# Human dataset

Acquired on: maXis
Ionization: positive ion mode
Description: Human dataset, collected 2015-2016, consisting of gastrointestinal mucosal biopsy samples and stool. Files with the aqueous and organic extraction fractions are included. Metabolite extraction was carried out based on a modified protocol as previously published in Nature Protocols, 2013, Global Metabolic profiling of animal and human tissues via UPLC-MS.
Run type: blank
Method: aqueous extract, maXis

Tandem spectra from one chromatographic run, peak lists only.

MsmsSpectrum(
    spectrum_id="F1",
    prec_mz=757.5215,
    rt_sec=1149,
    mass_to_charge=[175.1301, 176.0579, 177.1111, 195.1101, 199.0924, 205.0886, 217.1237, 257.1906, 257.2470, 264.2090, 317.1931, 347.2224, 419.2380, 431.2623, 505.3066, 553.4091, 556.1386, 714.9434, 722.1569, 737.5005, 755.5038, 757.5223],
    relInt=[114, 109, 162, 120, 194, 118, 134, 112, 176, 126, 137, 114, 150, 132, 115, 126, 112, 118, 135, 130, 187, 1000]
)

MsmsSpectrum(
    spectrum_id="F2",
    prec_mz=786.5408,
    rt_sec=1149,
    mass_to_charge=[141.1644, 189.0713, 203.0271, 214.1487, 221.1328, 235.1891, 259.2317, 278.2129, 301.2879, 374.2649, 420.2473, 440.3224, 447.2359, 476.8163, 603.7740, 679.4733, 713.5185, 728.1091, 758.0454, 783.8583, 784.9996, 786.5419],
    relInt=[146, 132, 111, 189, 121, 117, 119, 117, 171, 134, 137, 114, 116, 121, 112, 121, 121, 126, 127, 131, 144, 1000]
)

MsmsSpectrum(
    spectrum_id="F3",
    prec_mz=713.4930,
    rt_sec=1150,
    mass_to_charge=[117.0966, 133.0865, 161.1160, 169.1093, 177.1154, 199.0951, 200.2186, 216.1250, 258.2531, 264.2160, 281.2581, 283.2217, 318.1975, 329.1943, 387.2327, 661.4495, 679.4481, 711.1647, 711.4245, 711.5039, 711.8121, 713.4905],
    relInt=[115, 198, 117, 110, 178, 101, 111, 100, 101, 102, 101, 105, 100, 101, 122, 102, 135, 129, 102, 156, 100, 1000]
)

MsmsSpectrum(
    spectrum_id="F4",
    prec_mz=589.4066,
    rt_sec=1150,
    mass_to_charge=[96.9557, 111.1135, 124.0832, 148.1000, 161.1227, 165.1187, 171.1784, 182.1254, 222.9039, 226.1026, 296.1653, 327.1669, 360.2318, 375.2375, 379.1800, 383.3291, 421.7480, 495.3312, 576.4066, 586.0582, 587.4675, 589.4080],
    relInt=[125, 144, 150, 150, 131, 172, 140, 133, 127, 133, 136, 144, 125, 168, 135, 136, 144, 127, 136, 131, 127, 1000]
)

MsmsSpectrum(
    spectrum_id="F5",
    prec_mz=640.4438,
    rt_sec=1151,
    mass_to_charge=[133.0870, 141.1630, 157.1558, 165.0983, 173.0952, 177.1182, 196.0886, 199.2410, 219.0272, 233.0265, 243.2281, 250.1842, 252.8828, 361.1794, 387.2308, 402.7559, 494.9862, 496.3315, 587.4401, 614.4193, 621.4175, 640.4454],
    relInt=[277, 224, 145, 145, 149, 243, 158, 234, 171, 192, 228, 149, 147, 164, 209, 151, 177, 149, 158, 151, 162, 1000]
)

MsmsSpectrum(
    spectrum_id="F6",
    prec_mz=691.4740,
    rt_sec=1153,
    mass_to_charge=[119.9219, 132.8613, 141.1596, 144.0748, 158.9616, 177.1148, 199.0910, 221.1342, 257.2366, 258.1908, 359.8900, 362.7805, 389.2466, 423.7766, 436.8475, 511.3868, 622.0202, 635.4240, 682.3846, 685.3164, 688.1398, 691.4728],
    relInt=[107, 102, 158, 105, 108, 241, 152, 160, 102, 111, 110, 102, 103, 121, 110, 119, 132, 110, 105, 103, 179, 1000]
)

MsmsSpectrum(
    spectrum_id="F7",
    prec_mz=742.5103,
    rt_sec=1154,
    mass_to_charge=[133.0907, 141.0936, 144.0724, 159.1346, 178.1120, 207.1722, 209.1140, 309.2135, 314.7829, 315.7817, 352.2474, 371.1960, 371.7285, 397.2115, 428.7012, 586.3431, 676.3539, 692.9035, 739.5897, 740.6148, 740.8228, 742.5110],
    relInt=[133, 133, 268, 172, 183, 129, 124, 140, 136, 126, 136, 124, 151, 133, 129, 127, 129, 126, 174, 127, 198, 1000]
)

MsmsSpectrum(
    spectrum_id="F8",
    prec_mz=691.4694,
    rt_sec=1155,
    mass_to_charge=[137.0958, 141.1623, 143.0720, 188.1021, 199.2086, 217.7978, 250.9219, 258.1715, 281.8532, 302.9268, 304.1944, 322.7001, 323.2202, 327.1718, 345.2447, 478.2593, 489.0129, 499.3885, 554.9305, 562.3607, 621.3572, 691.4763],
    relInt=[112, 162, 88, 108, 88, 123, 104, 102, 94, 93, 146, 98, 93, 95, 94, 90, 93, 90, 97, 88, 90, 1000]
)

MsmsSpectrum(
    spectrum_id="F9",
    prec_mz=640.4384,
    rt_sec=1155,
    mass_to_charge=[141.1637, 150.0868, 153.0454, 175.1318, 179.1001, 218.1793, 219.0904, 244.1481, 283.2624, 287.0496, 315.6827, 340.2046, 345.1906, 375.2819, 433.2693, 437.2255, 443.2061, 463.2553, 619.4115, 626.3868, 638.7463, 640.4423],
    relInt=[281, 198, 231, 196, 212, 182, 185, 182, 215, 182, 229, 212, 198, 190, 220, 218, 187, 262, 209, 212, 182, 1000]
)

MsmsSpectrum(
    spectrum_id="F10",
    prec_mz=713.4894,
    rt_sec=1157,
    mass_to_charge=[146.0917, 158.0916, 180.1041, 188.0993, 191.1266, 199.1023, 209.0672, 213.1162, 217.1191, 238.1490, 293.9628, 303.1793, 316.2183, 337.2421, 373.2116, 410.1615, 433.2306, 476.2387, 491.2956, 599.1081, 711.4999, 713.4858],
    relInt=[170, 280, 141, 139, 141, 183, 151, 176, 166, 168, 160, 143, 151, 151, 386, 141, 151, 149, 141, 143, 336, 1000]
)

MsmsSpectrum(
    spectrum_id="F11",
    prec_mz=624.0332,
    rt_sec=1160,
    mass_to_charge=[331.9533, 393.9705, 415.9708, 455.9853, 475.9907, 477.9878, 540.0052, 558.0173, 622.0291, 624.0305],
    relInt=[21, 33, 23, 23, 39, 53, 120, 51, 1000, 28]
)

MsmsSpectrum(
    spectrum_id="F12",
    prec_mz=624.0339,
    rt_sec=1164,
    mass_to_charge=[331.9522, 393.9696, 415.9706, 455.9853, 475.9940, 477.9880, 540.0059, 558.0150, 622.0287, 624.0300],
    relInt=[27, 37, 21, 26, 30, 46, 109, 43, 1000, 20]
)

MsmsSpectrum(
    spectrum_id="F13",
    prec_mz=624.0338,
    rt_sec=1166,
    mass_to_charge=[393.9701, 415.9733, 455.9858, 475.9930, 477.9878, 540.0035, 541.0090, 558.0154, 622.0289, 624.0322],
    relInt=[30, 25, 23, 27, 44, 124, 21, 56, 1000, 27]
)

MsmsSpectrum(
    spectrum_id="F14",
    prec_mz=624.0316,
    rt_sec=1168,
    mass_to_charge=[331.9540, 393.9706, 413.9738, 415.9706, 455.9873, 475.9927, 477.9877, 540.0045, 541.0096, 558.0153, 622.0292, 624.0352],
    relInt=[22, 34, 24, 25, 28, 29, 56, 116, 22, 55, 1000, 31]
)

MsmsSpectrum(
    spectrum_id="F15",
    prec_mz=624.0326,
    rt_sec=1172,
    mass_to_charge=[289.9419, 331.9529, 393.9709, 413.9765, 415.9721, 455.9865, 475.9933, 477.9883, 540.0046, 541.0078, 558.0151, 622.0287, 624.0326],
    relInt=[20, 27, 34, 23, 23, 23, 39, 55, 157, 22, 49, 1000, 32]
)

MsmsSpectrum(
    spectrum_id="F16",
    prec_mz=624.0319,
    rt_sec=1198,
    mass_to_charge=[331.9518, 393.9689, 413.9755, 455.9862, 475.9926, 477.9875, 540.0043, 558.0160, 622.0289],
    relInt=[23, 34, 21, 29, 36, 52, 115, 49, 1000]
)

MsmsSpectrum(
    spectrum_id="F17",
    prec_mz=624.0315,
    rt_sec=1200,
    mass_to_charge=[393.9684, 415.9722, 455.9861, 475.9918, 477.9878, 540.0042, 558.0156, 622.0291, 624.0316],
    relInt=[28, 20, 27, 28, 51, 110, 43, 1000, 26]
)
